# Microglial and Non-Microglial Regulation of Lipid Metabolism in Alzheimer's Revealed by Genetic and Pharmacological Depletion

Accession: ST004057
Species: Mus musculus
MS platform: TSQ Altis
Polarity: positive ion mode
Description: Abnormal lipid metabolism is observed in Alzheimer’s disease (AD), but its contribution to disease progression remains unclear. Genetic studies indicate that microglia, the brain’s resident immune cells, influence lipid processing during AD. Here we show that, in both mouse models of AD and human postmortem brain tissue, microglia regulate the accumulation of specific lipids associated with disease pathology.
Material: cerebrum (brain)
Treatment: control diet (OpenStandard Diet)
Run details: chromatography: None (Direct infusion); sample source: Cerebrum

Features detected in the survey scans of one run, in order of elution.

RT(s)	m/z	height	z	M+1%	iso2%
5	978.4	3.6e4	-	-	-
6	989.9	5.1e4	-	-	-
6	940.1	5.0e4	-	-	-
7	726.0	6.4e4	-	-	-
8	927.0	5.0e4	-	-	-
9	693.8	5.9e4	-	-	-
10	989.0	5.4e4	-	-	-
10	960.3	3.6e4	-	-	-
11	823.0	6.4e4	-	-	-
11	962.1	4.0e4	-	-	-
12	994.9	6.1e4	-	-	-
13	928.4	5.4e4	-	-	-
15	933.5	6.4e4	-	-	-
15	988.6	5.4e4	-	-	-
15	951.2	4.9e4	-	-	-
15	982.1	4.1e4	-	-	-
16	988.0	6.4e4	-	-	-
16	994.1	6.3e4	-	-	-
17	672.0	6.2e4	-	-	-
17	941.1	4.9e4	-	-	-
18	927.4	5.2e4	-	-	-
18	980.0	4.2e4	-	-	-
18	974.1	4.2e4	-	-	-
19	973.3	4.2e4	-	-	-
20	852.1	6.9e4	-	-	-
20	933.8	6.8e4	-	-	-
20	968.0	6.7e4	-	-	-
20	975.9	6.4e4	-	-	-
20	931.0	4.9e4	-	-	-
21	506.0	5.8e4	-	-	-
21	946.1	5.7e4	-	-	-
22	950.5	5.1e4	-	-	-
22	667.9	5.0e4	-	-	-
22	910.2	4.9e4	-	-	-
23	922.3	4.5e4	-	-	-
24	850.1	6.8e4	-	-	-
24	975.1	5.6e4	-	-	-
25	849.3	6.6e4	-	-	-
25	875.2	6.4e4	-	-	-
25	876.2	6.1e4	-	-	-
25	967.5	5.5e4	-	-	-
25	993.3	3.7e4	-	-	-
26	943.6	6.4e4	-	-	-
26	992.0	5.3e4	1	67	-
27	925.0	6.1e4	-	-	-
27	981.1	4.7e4	-	-	-
27	920.3	4.5e4	-	-	-
28	987.9	6.3e4	-	-	-
28	943.2	5.5e4	-	-	-
29	976.7	5.3e4	-	-	-
29	889.2	4.7e4	-	-	-
30	511.9	6.5e4	-	-	-
30	921.5	6.5e4	-	-	-
30	972.8	5.8e4	-	-	-
31	706.9	6.8e4	-	-	-
31	981.6	5.6e4	-	-	-
31	723.0	5.6e4	-	-	-
31	964.9	5.5e4	-	-	-
31	971.9	3.6e4	-	-	-
32	973.7	6.5e4	-	-	-
32	960.0	5.7e4	1	88	-
33	971.7	5.7e4	-	-	-
33	586.1	5.5e4	-	-	-
33	994.4	4.9e4	-	-	-
33	996.9	4.0e4	-	-	-
34	846.9	6.8e4	-	-	-
34	977.9	6.2e4	-	-	-
34	906.5	5.6e4	-	-	-
34	964.1	5.3e4	-	-	-
36	772.1	6.9e4	-	-	-
36	962.5	6.2e4	-	-	-
36	915.9	6.0e4	-	-	-
36	820.0	6.0e4	-	-	-
36	971.3	5.1e4	-	-	-
36	974.6	4.8e4	-	-	-
36	934.9	4.5e4	-	-	-
36	983.3	3.9e4	-	-	-
37	678.7	6.4e4	-	-	-
37	926.5	5.8e4	-	-	-
37	969.0	5.6e4	-	-	-
37	987.5	5.0e4	-	-	-
37	989.7	5.0e4	-	-	-
38	927.9	6.9e4	-	-	-
38	608.8	6.8e4	-	-	-
39	936.7	6.2e4	-	-	-
39	651.0	5.6e4	-	-	-
39	993.1	3.2e4	-	-	-
40	906.1	5.7e4	-	-	-
40	890.3	5.6e4	-	-	-
40	704.0	5.0e4	-	-	-
41	677.9	6.8e4	-	-	-
41	955.1	4.4e4	-	-	-
42	949.0	5.5e4	-	-	-
42	954.6	5.3e4	-	-	-
42	979.1	4.8e4	-	-	-
42	926.1	3.8e4	-	-	-
43	929.1	5.0e4	-	-	-
43	985.5	4.7e4	-	-	-
43	959.4	3.9e4	-	-	-
44	951.1	4.1e4	-	-	-
